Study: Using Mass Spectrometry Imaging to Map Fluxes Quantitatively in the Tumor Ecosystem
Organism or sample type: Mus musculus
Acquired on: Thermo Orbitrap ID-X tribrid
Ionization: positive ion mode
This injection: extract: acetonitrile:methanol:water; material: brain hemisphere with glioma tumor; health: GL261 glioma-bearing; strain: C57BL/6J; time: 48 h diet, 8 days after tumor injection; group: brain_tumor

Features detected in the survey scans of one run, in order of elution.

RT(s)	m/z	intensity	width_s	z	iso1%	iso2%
464	727.123	7.5e3	8	-	-	-
464	100.076	7.3e3	33	-	-	-
464	102.055	6.8e3	36	-	-	-
464	123.080	5.9e3	15	-	-	-
466	432.112	2.1e4	13	-	-	-
466	427.095	2.1e4	13	-	-	-
466	430.105	1.7e4	13	-	-	-
466	393.071	9.8e3	10	-	-	-
466	74.096	8.1e3	11	-	-	-
466	408.029	7.4e3	12	-	-	-
466	464.024	7.1e3	8	-	-	-
466	107.060	5.6e3	29	-	-	-
466	367.068	5.3e3	11	-	-	-
466	447.059	5.3e3	10	-	-	-
466	128.953	4.9e3	11	-	-	-
466	270.148	4.8e3	30	-	-	-
468	93.045	6.0e4	53	-	-	-
468	138.091	1.9e4	19	-	-	-
468	429.102	1.8e4	13	-	-	-
468	213.073	1.7e4	46	-	-	-
468	431.109	1.6e4	13	-	-	-
468	428.099	1.0e4	15	-	-	-
468	106.086	1.0e4	19	-	-	-
468	433.115	1.0e4	12	-	-	-
468	114.091	1.0e4	40	-	-	-
468	116.071	9.0e3	27	-	-	-
468	749.946	7.9e3	17	-	-	-
468	434.119	6.5e3	10	-	-	-
468	402.021	4.4e3	8	-	-	-
470	83.060	2.1e4	27	-	-	-
470	157.074	9.8e3	10	-	-	-
470	714.377	9.7e3	17	-	-	-
470	105.074	8.5e3	19	-	-	-
470	422.036	5.0e3	19	-	-	-
470	357.123	4.9e3	17	-	-	-
472	98.984	1.5e4	10	-	-	-
472	106.052	6.6e3	27	-	-	-
472	164.930	5.7e3	23	-	-	-
472	141.051	4.2e3	21	-	-	-
472	194.117	3.8e3	13	-	-	-
474	283.019	2.8e4	12	-	-	-
474	170.092	2.0e4	23	-	-	-
474	158.154	1.9e4	15	-	-	-
474	278.125	1.6e4	19	-	-	-
474	93.044	1.5e4	42	-	-	-
474	106.086	1.5e4	12	-	-	-
474	220.925	1.0e4	40	-	-	-
474	305.001	9.9e3	13	-	-	-
474	339.014	7.6e3	15	-	-	-
474	261.033	7.4e3	13	-	-	-
474	178.059	7.4e3	25	-	-	-
474	360.996	5.9e3	8	-	-	-
474	265.056	5.5e3	15	-	-	-
474	278.063	4.2e3	8	-	-	-
474	108.068	3.7e3	29	-	-	-
476	261.037	6.0e4	12	1	7	-
476	282.120	3.2e4	12	-	-	-
476	280.113	2.7e4	12	-	-	-
476	281.116	2.7e4	12	-	-	-
476	279.110	2.7e4	12	-	-	-
476	98.984	2.4e4	8	-	-	-
476	277.103	2.0e4	12	-	-	-
476	278.106	1.9e4	10	-	-	-
476	243.074	1.6e4	15	-	-	-
476	90.091	1.5e4	27	-	-	-
476	284.126	8.8e3	8	-	-	-
476	84.044	8.4e3	19	-	-	-
476	710.365	8.0e3	29	-	-	-
476	99.055	6.0e3	68	-	-	-
476	250.051	5.2e3	44	-	-	-
478	157.080	5.4e4	53	-	-	-
478	136.062	2.9e4	38	-	-	-
478	283.123	1.9e4	12	-	-	-
478	116.143	1.4e4	31	-	-	-
478	709.936	1.3e4	25	-	-	-
478	74.096	1.2e4	15	-	-	-
478	749.995	1.1e4	8	-	-	-
478	709.792	1.1e4	23	-	-	-
478	145.134	9.9e3	33	-	-	-
478	86.060	9.2e3	17	-	-	-
478	828.257	8.5e3	33	3	116	-
478	124.087	7.8e3	8	-	-	-
478	115.087	7.8e3	46	-	-	-
478	709.647	7.6e3	21	-	-	-
478	103.075	7.2e3	21	-	-	-
478	533.998	6.0e3	8	-	-	-
478	170.117	5.4e3	64	-	-	-
478	240.142	4.5e3	98	-	-	-
478	144.065	4.2e3	33	-	-	-
478	113.071	4.0e3	17	-	-	-
480	513.020	7.1e4	11	1	52	-
480	123.055	4.7e4	144	-	-	-
480	511.013	3.4e4	11	-	-	-
480	512.017	3.2e4	11	-	-	-
480	515.026	2.5e4	11	1	50	-
480	529.985	2.3e4	11	-	-	-
480	95.060	2.2e4	57	-	-	-
480	138.091	1.8e4	13	-	-	-
480	529.973	1.6e4	11	1	26	-
480	130.159	1.5e4	15	-	-	-
480	112.051	1.4e4	23	-	-	-
480	621.444	1.3e4	12	-	-	-
480	121.086	1.2e4	70	-	-	-
480	244.147	1.1e4	12	-	-	-
480	132.102	1.1e4	52	-	-	-
480	534.989	9.5e3	8	1	34	-
480	535.002	9.5e3	10	-	-	-
480	157.074	9.5e3	19	-	-	-
480	589.010	7.3e3	10	-	-	-
480	567.970	7.0e3	11	-	-	-
480	89.060	6.6e3	19	-	-	-
480	551.968	6.3e3	8	-	-	-
480	203.139	5.6e3	77	-	-	-
480	537.009	5.2e3	8	-	-	-
482	268.104	2.1e4	65	-	-	-
482	80.049	2.1e4	33	-	-	-
482	749.100	1.7e4	8	1	45	-
482	828.089	1.4e4	13	3	90	-
482	123.964	1.2e4	57	-	-	-
482	128.954	1.2e4	17	-	-	-
482	744.083	9.4e3	8	-	-	-
482	551.955	6.3e3	10	-	-	-
482	532.995	5.8e3	8	-	-	-
482	82.053	5.6e3	23	-	-	-
482	91.054	5.4e3	13	-	-	-
482	139.018	5.0e3	11	-	-	-
482	484.277	4.9e3	13	-	-	-
482	163.133	4.3e3	67	-	-	-
482	120.081	2.9e3	21	-	-	-
484	234.077	2.8e4	44	-	-	-
484	148.060	2.2e4	19	-	-	-
484	205.118	2.1e4	10	-	-	-
484	259.042	1.6e4	10	-	-	-
484	710.078	1.6e4	17	-	-	-
484	198.953	1.4e4	23	-	-	-
484	151.075	1.2e4	10	-	-	-
484	244.649	1.2e4	8	-	-	-
484	750.046	1.0e4	27	-	-	-
484	130.086	7.3e3	96	-	-	-
484	827.921	7.2e3	13	-	-	-
484	123.100	6.3e3	19	-	-	-
484	754.116	5.2e3	8	-	-	-
484	139.050	4.3e3	27	-	-	-
485	238.038	2.2e4	8	-	-	-
485	173.478	2.0e4	13	-	-	-
485	714.425	9.3e3	13	-	-	-
485	86.060	8.0e3	25	-	-	-
485	750.194	6.9e3	25	-	-	-
487	332.097	5.1e4	10	-	-	-
487	336.110	4.1e4	10	-	-	-
487	335.107	3.7e4	10	-	-	-
487	334.103	3.3e4	10	-	-	-
487	331.093	3.1e4	10	-	-	-
487	337.113	2.9e4	10	-	-	-
487	333.100	2.8e4	10	-	-	-
487	144.980	2.4e4	23	-	-	-
487	211.992	8.4e3	10	-	-	-
487	133.060	8.1e3	10	-	-	-
487	230.964	7.3e3	10	-	-	-
487	88.058	5.8e3	10	-	-	-
487	682.130	5.6e3	15	-	-	-
487	833.161	4.0e3	13	-	-	-
489	148.060	8.1e4	8	1	15	21
489	153.077	7.7e4	8	-	-	-
489	212.092	7.4e4	29	-	-	-
489	305.098	7.3e4	12	1	20	19
489	151.071	5.3e4	8	-	-	-
489	152.074	5.0e4	10	-	-	-
489	310.115	4.7e4	12	-	-	-
489	314.128	4.2e4	10	-	-	-
489	312.121	4.1e4	10	-	-	-
489	313.125	4.0e4	10	-	-	-
489	315.131	3.2e4	10	-	-	-
489	309.111	3.0e4	12	-	-	-
489	311.118	2.8e4	10	-	-	-
489	330.090	2.5e4	10	-	-	-
489	338.117	2.2e4	10	-	-	-
489	308.108	2.1e4	10	-	-	-
489	319.064	2.0e4	10	-	-	-
489	316.135	1.9e4	12	-	-	-
489	187.000	1.9e4	8	-	-	-
489	625.201	1.3e4	8	-	-	-
489	343.054	1.3e4	10	-	-	-
489	208.982	1.2e4	10	-	-	-
489	348.070	1.1e4	10	-	-	-
489	151.069	1.1e4	13	-	-	-
489	190.010	1.0e4	10	-	-	-
489	132.057	1.0e4	27	-	-	-
489	102.055	7.3e3	10	-	-	-
489	124.087	6.9e3	13	-	-	-
489	140.995	6.0e3	8	-	-	-
489	353.087	5.5e3	10	-	-	-
489	123.080	5.4e3	34	-	-	-
489	188.004	4.9e3	8	-	-	-
491	618.176	4.8e4	12	-	-	-
491	620.183	3.9e4	10	-	-	-
491	619.180	3.8e4	10	-	-	-
491	621.187	3.1e4	10	-	-	-
491	194.085	3.0e4	67	-	-	-
491	617.173	2.9e4	12	-	-	-
